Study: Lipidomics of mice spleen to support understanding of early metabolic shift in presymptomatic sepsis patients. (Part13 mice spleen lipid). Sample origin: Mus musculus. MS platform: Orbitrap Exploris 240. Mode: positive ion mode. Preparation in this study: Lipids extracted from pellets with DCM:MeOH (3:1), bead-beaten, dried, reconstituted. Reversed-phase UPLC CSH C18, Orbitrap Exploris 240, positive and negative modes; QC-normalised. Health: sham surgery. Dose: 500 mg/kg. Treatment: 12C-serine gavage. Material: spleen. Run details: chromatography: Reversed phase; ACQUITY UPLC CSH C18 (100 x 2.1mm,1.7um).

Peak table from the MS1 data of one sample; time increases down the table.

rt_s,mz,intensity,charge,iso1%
141,494.405,4.4e5,1,26
141,874.484,2.4e5,1,65
141,463.131,2.4e5,1,47
142,519.139,5.3e5,1,46
142,704.192,2.4e5,1,64
142,480.157,2.0e5,1,40
144,466.426,3.9e5,1,34
144,597.116,2.0e5,1,52
145,582.208,5.6e5,1,48
145,690.141,3.3e5,1,62
145,450.379,1.8e5,1,25
146,429.089,9.2e5,1,38
146,447.100,4.3e5,1,37
146,559.132,2.2e5,1,53
146,575.106,1.9e5,1,52
146,459.416,5.2e5,1,31
146,228.196,4.2e5,1,13
146,445.400,2.3e5,1,28
146,214.918,2.1e5,-,-
147,431.384,4.1e5,1,31
148,484.436,7.3e5,1,33
148,448.363,3.3e5,1,28
148,504.426,2.0e5,1,32
148,453.319,1.9e5,-,-
152,421.195,6.8e5,1,29
153,614.143,2.4e5,1,49
153,597.116,1.8e5,1,57
156,547.402,5.7e5,1,37
156,469.081,5.7e5,1,39
156,474.313,3.2e5,1,28
156,485.055,1.9e5,1,39
156,519.371,1.7e5,1,26
156,447.100,4.1e5,1,34
156,429.089,2.6e5,1,46
156,464.126,2.0e5,1,46
158,340.394,2.0e5,1,22
160,410.399,1.5e6,1,28
160,519.139,1.9e5,1,50
161,328.321,1.9e5,1,23
162,512.395,1.8e5,1,31
164,297.279,3.7e5,1,21
164,456.405,1.7e5,1,34
164,530.376,7.9e5,1,36
164,457.287,3.7e5,1,32
164,454.426,2.0e5,1,33
164,502.345,1.7e5,1,30
167,431.363,3.3e5,1,29
167,456.360,2.0e5,1,25
168,421.195,4.6e5,1,27
168,552.403,2.8e5,1,29
168,284.295,2.0e5,1,18
169,455.334,4.5e5,1,30
169,415.342,4.2e5,1,25
169,450.379,1.8e5,1,24
172,295.300,4.6e5,-,-
175,297.083,1.3e6,-,-
175,630.125,1.5e6,-,-
175,268.978,1.3e6,-,-
175,281.052,1.1e6,-,-
175,672.205,1.1e6,-,-
175,655.206,1.0e6,-,-
175,359.028,9.0e5,-,-
177,207.033,1.2e6,-,-
177,227.022,1.2e6,-,-
177,429.089,1.0e6,-,-
177,285.009,9.7e5,-,-
177,227.449,9.5e5,-,-
177,248.059,6.7e5,-,-
180,703.509,2.8e5,-,-
180,312.362,1.2e6,-,-
180,798.700,2.7e5,-,-
181,443.268,8.8e5,1,22
181,742.637,5.2e5,1,42
181,367.227,4.4e5,-,-
181,770.668,3.9e5,-,-
181,310.310,3.1e5,-,-
181,681.496,2.8e5,2,105
181,511.255,2.5e5,-,-
181,457.379,1.9e5,-,-
181,660.488,1.9e5,-,-
182,763.566,6.8e5,1,36
182,560.386,5.9e5,1,39
182,746.596,5.6e5,-,-
182,232.928,1.9e5,-,-
182,532.355,1.8e5,-,-
182,515.329,1.9e6,1,39
182,371.240,4.1e5,-,-
182,214.918,3.3e5,-,-
182,537.310,2.9e5,1,36
182,236.168,2.6e5,-,-
182,574.402,2.5e5,-,-
182,210.110,2.0e5,-,-
182,411.243,1.7e5,-,-
183,614.142,1.1e6,1,61
183,659.482,4.3e5,2,58
183,300.145,3.8e5,-,-
184,760.463,1.9e5,-,-
186,637.468,3.3e5,2,79
186,688.162,3.0e5,1,58
186,671.135,2.1e5,1,50
